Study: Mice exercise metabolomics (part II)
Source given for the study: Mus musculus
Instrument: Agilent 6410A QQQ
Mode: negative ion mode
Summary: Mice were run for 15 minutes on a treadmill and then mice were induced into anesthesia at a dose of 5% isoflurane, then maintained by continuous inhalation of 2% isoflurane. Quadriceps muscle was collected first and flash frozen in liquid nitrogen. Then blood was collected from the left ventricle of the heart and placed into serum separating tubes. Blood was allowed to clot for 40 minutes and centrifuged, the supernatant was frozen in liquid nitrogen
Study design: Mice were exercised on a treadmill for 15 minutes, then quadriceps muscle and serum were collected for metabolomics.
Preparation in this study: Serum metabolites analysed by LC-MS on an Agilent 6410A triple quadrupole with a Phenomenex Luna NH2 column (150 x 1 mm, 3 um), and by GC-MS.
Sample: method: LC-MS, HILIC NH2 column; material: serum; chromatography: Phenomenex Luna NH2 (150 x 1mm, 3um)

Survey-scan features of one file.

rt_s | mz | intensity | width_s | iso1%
957 | 350.864 | 8.7e2 | 29 | -
957 | 201.077 | 8.6e2 | 4 | -
957 | 515.284 | 6.8e2 | 32 | -
958 | 249.040 | 2.0e3 | 11 | -
958 | 274.886 | 1.1e3 | 26 | -
958 | 285.100 | 1.0e3 | 13 | -
958 | 489.282 | 9.9e2 | 57 | -
958 | 313.909 | 7.0e2 | 8 | -
959 | 161.844 | 2.1e3 | 9 | -
959 | 128.038 | 1.3e3 | 5 | -
959 | 189.067 | 1.2e3 | 7 | -
959 | 144.070 | 1.2e3 | 10 | -
959 | 344.008 | 1.1e3 | 8 | -
959 | 257.822 | 1.1e3 | 43 | -
959 | 243.162 | 1.1e3 | 5 | -
959 | 261.063 | 9.7e2 | 6 | -
959 | 164.837 | 8.5e2 | 14 | -
959 | 239.061 | 8.4e2 | 9 | -
959 | 170.048 | 7.7e2 | 5 | -
960 | 314.907 | 1.1e3 | 6 | -
960 | 311.910 | 9.2e2 | 9 | -
960 | 198.955 | 8.6e2 | 20 | -
960 | 233.104 | 6.6e2 | 6 | -
961 | 251.060 | 1.6e3 | 8 | -
961 | 215.129 | 1.1e3 | 6 | -
961 | 219.089 | 8.6e2 | 10 | -
962 | 292.893 | 2.2e3 | 10 | -
962 | 159.847 | 1.7e3 | 14 | -
962 | 325.165 | 1.4e3 | 9 | -
962 | 219.846 | 8.2e2 | 10 | -
963 | 129.096 | 7.0e2 | 19 | -
964 | 160.030 | 6.7e2 | 7 | -
965 | 145.056 | 1.5e3 | 4 | -
966 | 160.851 | 1.8e3 | 9 | -
966 | 696.113 | 1.6e3 | 8 | 32
966 | 136.945 | 9.6e2 | 9 | -
966 | 488.290 | 7.6e2 | 18 | -
966 | 235.188 | 7.3e2 | 8 | -
967 | 59.022 | 8.3e2 | 9 | -
967 | 121.039 | 7.5e2 | 13 | -
